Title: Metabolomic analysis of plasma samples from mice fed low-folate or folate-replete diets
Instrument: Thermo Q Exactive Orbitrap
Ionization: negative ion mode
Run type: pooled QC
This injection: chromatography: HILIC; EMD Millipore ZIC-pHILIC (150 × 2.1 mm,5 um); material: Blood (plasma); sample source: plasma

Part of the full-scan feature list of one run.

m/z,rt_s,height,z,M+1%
429.117,184,2.7e4,-,-
247.138,184,2.4e4,-,-
246.097,186,3.7e4,-,-
192.982,187,3.8e4,-,-
166.062,187,3.1e4,-,-
301.112,187,2.9e4,-,-
137.061,187,2.5e4,-,-
90.972,187,2.4e4,-,-
156.997,188,2.9e4,-,-
218.094,188,2.7e4,-,-
234.922,188,2.5e4,-,-
319.141,188,2.3e4,-,-
245.094,189,2.4e5,-,-
321.148,189,8.1e4,-,-
419.060,189,5.8e4,-,-
263.060,189,5.4e4,-,-
146.062,189,2.8e4,-,-
187.117,190,1.7e5,-,-
467.142,190,4.3e4,-,-
156.046,190,3.5e4,-,-
124.041,190,3.3e4,-,-
360.080,192,9.7e4,1,14
151.052,192,7.1e4,-,-
218.047,193,9.0e4,-,-
208.096,194,4.6e4,-,-
259.047,194,3.4e4,-,-
166.049,195,3.3e4,-,-
191.108,195,2.3e4,-,-
327.073,196,6.6e4,-,-
125.098,196,4.2e4,-,-
176.039,198,1.2e5,-,-
260.151,198,4.8e4,-,-
447.095,198,3.4e4,-,-
166.048,198,2.6e4,-,-
153.067,198,2.6e4,-,-
229.039,199,4.1e4,-,-
186.078,199,2.5e4,-,-
204.982,200,1.1e5,-,-
99.009,200,5.7e4,-,-
227.104,200,5.0e4,-,-
208.935,200,2.8e4,-,-
144.067,201,1.3e5,-,-
152.987,201,3.5e4,-,-
206.951,201,2.7e4,-,-
127.015,201,2.3e4,-,-
125.900,202,8.6e4,-,-
401.158,202,5.5e4,-,-
453.995,204,6.0e4,-,-
94.984,204,3.0e4,-,-
96.960,204,2.8e4,-,-
198.866,204,2.5e4,-,-
174.056,205,4.7e4,-,-
224.033,205,3.0e4,-,-
150.989,205,2.9e4,-,-
169.000,206,5.1e4,-,-
413.140,206,3.4e4,-,-
376.935,206,3.3e4,-,-
158.119,206,3.3e4,-,-
194.083,206,2.4e4,-,-
445.079,206,2.3e4,-,-
126.988,207,3.6e4,-,-
298.958,207,2.4e4,-,-
104.072,210,4.3e4,-,-
231.078,211,6.4e4,-,-
277.932,211,2.9e4,-,-
343.163,211,2.7e4,-,-
139.077,212,2.7e5,1,8
125.025,212,3.6e4,-,-
296.878,212,2.3e4,-,-
319.132,213,2.4e4,-,-
314.888,213,2.4e4,-,-
410.043,213,2.3e4,-,-
261.089,214,4.4e4,-,-
284.089,217,3.2e4,-,-
227.068,217,2.6e4,-,-
111.020,218,1.6e5,-,-
202.109,218,1.3e5,1,13
255.089,218,3.0e4,-,-
395.870,218,2.6e4,-,-
180.034,219,1.0e5,-,-
387.070,219,6.5e4,-,-
93.046,219,4.1e4,-,-
319.900,219,2.9e4,-,-
154.916,219,2.4e4,-,-
158.914,221,3.8e4,-,-
193.062,221,3.3e4,-,-
218.998,221,3.0e4,-,-
169.018,222,1.2e5,-,-
414.877,222,6.3e4,-,-
147.067,222,6.1e4,-,-
336.871,222,2.4e4,-,-
292.892,223,8.0e4,-,-
160.915,223,4.4e4,-,-
335.136,223,4.1e4,-,-
398.874,223,3.8e4,-,-
264.001,223,3.4e4,-,-
237.092,223,2.4e4,-,-
411.091,224,6.4e4,-,-
203.998,224,6.3e4,-,-
343.065,224,5.7e4,-,-
138.039,224,4.4e4,-,-
157.915,224,2.9e4,-,-
227.998,225,1.8e5,-,-
203.003,225,6.0e4,-,-
233.013,225,3.3e4,-,-
411.124,225,2.8e4,-,-
207.088,225,2.6e4,-,-
133.992,227,2.8e4,-,-
462.855,227,2.5e4,-,-
275.096,227,2.3e4,-,-
191.083,228,7.0e4,-,-
229.120,228,5.5e4,-,-
283.083,228,4.0e4,-,-
177.023,228,2.9e4,-,-
279.164,228,2.6e4,-,-
396.866,229,1.2e5,1,31
474.844,229,7.7e4,1,41
232.120,229,4.0e4,-,-
138.056,229,3.0e4,-,-
390.951,229,2.3e4,-,-
310.903,230,5.3e4,-,-
370.870,230,2.5e4,-,-
473.847,230,2.5e4,-,-
346.064,233,2.4e4,-,-
261.044,234,2.2e5,1,12
202.019,234,4.1e4,-,-
378.033,234,4.1e4,-,-
371.067,234,2.6e4,-,-
166.047,234,2.5e4,-,-
220.937,235,9.1e4,-,-
167.054,235,3.2e4,-,-
540.833,235,2.7e4,-,-
125.900,236,9.2e4,-,-
242.962,236,3.8e4,-,-
299.914,236,3.2e4,-,-
132.057,237,4.0e4,-,-
166.062,237,3.1e4,-,-
91.030,237,2.5e4,-,-
83.025,237,2.4e4,-,-
127.015,237,2.3e4,-,-
100.041,239,3.1e4,-,-
360.889,239,2.4e4,-,-
132.045,240,9.5e4,-,-
211.986,240,4.7e4,-,-
401.047,240,3.7e4,-,-
164.984,240,3.5e4,-,-
167.837,240,3.4e4,-,-
249.959,240,2.7e4,-,-
252.088,241,3.5e4,-,-
251.079,241,3.2e4,-,-
229.145,241,3.0e4,-,-
151.077,241,2.3e4,-,-
446.995,242,1.9e5,1,19
233.985,242,1.9e5,-,-
423.091,242,1.4e5,1,19
385.969,242,9.4e4,1,21
173.102,242,6.2e4,-,-
349.003,242,5.1e4,-,-
462.969,242,4.5e4,-,-
507.952,242,4.4e4,-,-
226.049,242,3.4e4,-,-
158.062,242,3.3e4,-,-
131.038,242,2.9e4,-,-
339.950,242,2.9e4,-,-
189.132,242,2.7e4,-,-
463.946,243,2.7e5,1,19
273.977,243,6.1e4,-,-
309.902,243,3.4e4,-,-
541.923,243,3.0e4,-,-
211.994,245,1.8e5,-,-
212.086,245,5.7e4,-,-
257.240,245,2.6e4,-,-
219.940,245,2.6e4,-,-
489.942,245,2.5e4,-,-
166.062,246,3.3e4,-,-
439.877,246,3.2e4,-,-
493.914,246,2.9e4,-,-
465.942,247,5.1e4,-,-
165.056,248,9.2e4,-,-
107.050,248,8.9e4,-,-
212.083,248,6.5e4,-,-
113.061,248,4.7e4,-,-
390.124,248,3.5e4,-,-
208.099,248,2.9e4,-,-
220.062,248,2.3e4,-,-
201.018,248,2.3e4,-,-
297.918,249,4.6e4,-,-
166.047,249,2.6e4,-,-
222.078,250,2.3e5,1,13
188.093,250,6.0e4,-,-
279.907,250,3.6e4,-,-
211.920,250,3.4e4,-,-
159.030,250,2.3e4,-,-
353.001,252,1.1e5,1,16
440.874,252,6.6e4,-,-
430.978,253,2.4e4,-,-
148.907,254,1.8e5,-,-
125.900,254,6.6e4,-,-
97.030,254,2.8e4,-,-
346.064,254,2.5e4,-,-
